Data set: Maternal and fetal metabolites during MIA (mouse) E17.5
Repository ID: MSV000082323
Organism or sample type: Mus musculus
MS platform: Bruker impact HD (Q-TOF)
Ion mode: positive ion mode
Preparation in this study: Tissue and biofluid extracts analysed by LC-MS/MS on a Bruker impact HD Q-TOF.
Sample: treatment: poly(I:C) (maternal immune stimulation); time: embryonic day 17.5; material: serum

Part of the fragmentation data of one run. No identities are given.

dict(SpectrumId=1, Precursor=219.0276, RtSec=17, msms=[(84.038, 22), (85.031, 100), (100.920, 12), (144.102, 32), (144.121, 10), (159.066, 29), (162.052, 15), (181.000, 14), (184.978, 20), (219.026, 83)])

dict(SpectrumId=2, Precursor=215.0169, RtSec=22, msms=[(127.035, 12), (130.953, 8), (131.978, 12), (149.940, 7), (165.008, 12), (167.945, 8), (178.034, 8), (183.017, 5), (193.000, 7), (211.005, 4), (215.013, 100)])

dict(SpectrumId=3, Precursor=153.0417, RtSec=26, msms=[(110.033, 19), (110.974, 15), (127.019, 9), (128.989, 8), (136.039, 11), (146.987, 14), (153.043, 100)])

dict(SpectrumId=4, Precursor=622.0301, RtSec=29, msms=[(167.933, 3), (191.944, 3), (225.960, 4), (228.916, 4), (246.927, 4), (250.993, 3), (271.962, 3), (290.018, 3), (329.959, 3), (349.974, 6), (352.030, 3), (361.919, 3), (385.361, 4), (455.996, 7), (477.992, 8), (539.999, 16), (549.893, 4), (622.027, 100)])

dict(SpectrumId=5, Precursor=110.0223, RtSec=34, msms=[(77.004, 25), (87.006, 100), (98.016, 18), (100.034, 25)])

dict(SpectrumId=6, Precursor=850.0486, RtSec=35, msms=[(137.047, 17), (203.054, 12), (254.972, 21), (288.933, 10), (429.953, 10), (543.960, 16), (552.011, 10), (592.468, 10), (675.980, 15), (681.800, 16), (694.002, 10), (703.760, 10), (719.405, 10), (808.008, 100), (808.251, 12), (809.021, 18), (810.002, 10), (850.049, 59)])

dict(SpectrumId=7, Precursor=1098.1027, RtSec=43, msms=[(115.007, 3), (130.069, 3), (131.073, 4), (160.076, 99), (161.078, 4), (177.060, 5), (177.103, 100), (178.105, 20), (186.980, 3), (534.728, 3), (582.974, 4), (891.618, 3), (922.004, 10), (961.390, 3), (982.119, 2), (1031.862, 2), (1037.958, 2), (1047.775, 2)])

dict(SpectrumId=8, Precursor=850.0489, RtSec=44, msms=[(263.902, 6), (411.952, 11), (462.011, 6), (549.345, 7), (564.917, 6), (591.851, 6), (594.707, 7), (638.745, 6), (644.527, 7), (655.977, 6), (675.985, 12), (677.288, 8), (807.551, 10), (807.857, 7), (807.999, 100), (808.991, 13), (809.992, 9), (850.044, 43)])

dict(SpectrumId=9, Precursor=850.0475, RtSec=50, msms=[(173.990, 8), (243.938, 8), (246.044, 7), (330.813, 9), (386.404, 8), (515.957, 7), (535.904, 8), (543.957, 9), (593.382, 9), (610.843, 8), (623.105, 8), (675.989, 10), (684.313, 11), (787.999, 8), (808.001, 100), (808.890, 9), (809.001, 17), (850.043, 38)])

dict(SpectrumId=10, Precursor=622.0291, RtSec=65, msms=[(127.965, 5), (188.008, 5), (206.966, 6), (247.935, 9), (248.922, 6), (254.921, 6), (267.935, 12), (289.945, 7), (311.974, 6), (329.963, 5), (349.969, 6), (351.953, 6), (393.964, 6), (477.976, 7), (495.995, 5), (540.005, 13), (541.003, 5), (622.031, 100)])

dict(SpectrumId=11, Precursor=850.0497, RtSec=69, msms=[(247.006, 10), (256.963, 8), (299.928, 14), (420.831, 7), (421.917, 7), (451.958, 12), (469.801, 10), (624.650, 9), (658.853, 9), (675.988, 15), (681.235, 8), (693.989, 12), (732.207, 10), (807.869, 10), (807.918, 10), (808.003, 100), (809.007, 31), (850.048, 52)])

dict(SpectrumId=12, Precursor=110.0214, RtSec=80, msms=[(82.996, 11), (86.008, 9), (86.021, 11), (87.003, 93), (88.008, 13), (90.947, 9), (96.010, 100), (97.010, 12), (105.017, 11), (106.014, 10)])
